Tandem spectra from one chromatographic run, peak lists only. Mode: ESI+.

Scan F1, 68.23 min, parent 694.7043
strong (>30%): 631.7825 676.7828 677.7644
medium (5-30%): 225.2810 239.2221 243.2850 253.2695 271.2066 281.3394 285.1547 295.3553 299.2756 313.2980 337.3569 338.3061 339.3290 341.4156 351.3396 355.4105 365.4186 369.4381 383.3862 396.4570 397.3914 421.4903 424.4494 425.4756 439.5000 453.3922 621.8181 634.6846 638.7189 639.6250 658.8640 659.7929
weak (<5%): 257.2606

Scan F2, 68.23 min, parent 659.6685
strong (>30%): 264.2679
medium (5-30%): 252.2681 282.2786
weak (<5%): 642.6560

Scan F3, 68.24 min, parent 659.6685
strong (>30%): 264.2579 642.6687
medium (5-30%): 630.6715
weak (<5%): 282.2948 624.7085

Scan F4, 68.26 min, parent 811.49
strong (>30%): 418.4871 419.4865 435.4791 436.5240 437.4841 793.8344 794.5598
medium (5-30%): 340.0133 341.1262 342.1000 792.6975
weak (<5%): 184.0650 291.3138

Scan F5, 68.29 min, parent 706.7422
strong (>30%): 184.0358 688.6991 689.7143
medium (5-30%): 646.6126 648.6709 650.5576 670.7406 671.6442 674.7357
weak (<5%): 643.7229 660.6778 661.7261 665.6433

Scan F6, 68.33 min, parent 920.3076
strong (>30%): 149.0445 221.0839 225.0425 239.0944 281.0504
medium (5-30%): 147.0653 184.0729 207.0320 209.0111 295.1023 299.0610 355.0692 369.1208
weak (<5%): 167.0550 285.0089

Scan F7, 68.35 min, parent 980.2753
strong (>30%): 149.0446 221.0839 225.0425 281.0504 299.0611 341.0169 355.0693 359.0278 415.0359
medium (5-30%): 147.0653 167.0552 207.0319 239.0946 266.9986 285.0089 295.1026 326.9658 344.9755 400.9830 429.0872 475.0031
weak (<5%): 209.0113 418.9939

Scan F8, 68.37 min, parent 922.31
strong (>30%): 149.0444 184.0728 221.0836 225.0422 239.0942 281.0501
medium (5-30%): 147.0652 207.0317 222.0840 223.0800 226.0424 227.0385 240.0949 241.0914 282.0511 283.0475 295.1019 296.1034 297.0999 299.0607 300.0604 301.0569 355.0688
weak (<5%): 151.0412 167.0549 208.0316 209.0117 209.0267 356.0698 357.0651 369.1226

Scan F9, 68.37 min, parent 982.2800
strong (>30%): 149.0444 221.0840 225.0424 281.0502 285.0087 299.0609 341.0167 359.0278
medium (5-30%): 147.0651 150.0434 151.0411 207.0323 222.0838 223.0794 226.0425 239.0946 266.9983 282.0512 283.0479 286.0086 287.0054 300.0619 301.0576 324.9856 326.9619 342.0166 343.0156 344.9748 355.0688 356.0689 357.0653 360.0274 361.0251 400.9837 402.9808 415.0353

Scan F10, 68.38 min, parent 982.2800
strong (>30%): 281.0593 282.0525 283.0583 341.0703 355.1111 357.1122 429.1115 430.1368 431.1074 503.1763 504.1724 505.1507
medium (5-30%): 221.1981 249.0284 267.0140 299.0677 300.1238 301.0470 325.1217 342.0500 343.0515 356.0765 358.9906 415.0662 416.1181 417.1693 964.2151 965.2844
weak (<5%): 251.0869 265.0128 267.9260 268.9926 285.0181 295.2631 327.0241 360.0027

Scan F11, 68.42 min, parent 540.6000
strong (>30%): 540.5967
medium (5-30%): 521.5839
weak (<5%): 232.1691 282.3149 283.3181 296.3306 297.3340 522.5883

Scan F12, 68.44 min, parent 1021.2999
strong (>30%): 496.5894 524.6139 525.6741 613.5863 1003.0012 1004.0011
medium (5-30%): 310.3543 408.3547 459.2911 483.3010 539.6132 585.5708 612.6913 614.6235 627.5809 630.5233 631.6259 658.5385 659.5849 765.9403 766.6841 776.5272 780.4901 781.6132 834.8819 909.5124 910.1184 920.9774 946.9958 948.9274 960.9801 962.0026 964.2311 977.0071 978.0374 985.8514

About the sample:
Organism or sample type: Homo sapiens
Acquired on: LTQ Orbitrap Velos
Material: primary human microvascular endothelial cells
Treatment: icMERS-CoV infection
Time: 0 h
Method: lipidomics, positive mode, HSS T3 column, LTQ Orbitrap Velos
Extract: MPLEx chloroform phase (lipids)
Study: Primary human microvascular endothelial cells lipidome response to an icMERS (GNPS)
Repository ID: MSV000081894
